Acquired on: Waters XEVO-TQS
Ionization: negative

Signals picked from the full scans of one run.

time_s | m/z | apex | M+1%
269 | 227.943 | 3.0e6 | -
269 | 272.894 | 1.1e6 | -
269 | 172.937 | 1.1e6 | -
271 | 325.143 | 2.2e6 | -
271 | 325.527 | 1.8e6 | -
273 | 94.745 | 2.5e6 | -
273 | 297.034 | 1.2e6 | -
273 | 60.866 | 1.0e6 | -
275 | 60.674 | 1.6e6 | -
275 | 263.161 | 1.5e6 | -
275 | 225.189 | 1.2e6 | -
275 | 219.042 | 7.6e5 | -
277 | 95.001 | 2.5e6 | -
277 | 127.085 | 1.0e6 | -
277 | 262.777 | 8.0e5 | -
279 | 148.026 | 1.5e6 | -
281 | 293.256 | 9.3e6 | -
281 | 293.192 | 9.0e6 | -
281 | 236.011 | 5.7e6 | -
281 | 235.883 | 4.2e6 | -
281 | 293.576 | 3.5e6 | -
281 | 235.691 | 3.2e6 | -
281 | 311.248 | 1.3e6 | -
281 | 119.721 | 1.3e6 | -
281 | 97.114 | 1.2e6 | -
281 | 173.193 | 9.5e5 | -
281 | 213.023 | 8.0e5 | -
283 | 206.876 | 1.6e6 | -
283 | 147.770 | 1.5e6 | -
283 | 311.120 | 1.2e6 | -
283 | 61.186 | 9.0e5 | -
283 | 135.218 | 7.4e5 | -
285 | 172.873 | 1.3e6 | -
285 | 162.883 | 1.1e6 | -
285 | 172.552 | 1.0e6 | -
285 | 178.508 | 7.2e5 | -
288 | 296.906 | 1.1e6 | -
288 | 269.116 | 1.1e6 | -
290 | 228.263 | 2.3e6 | -
290 | 136.307 | 1.5e6 | -
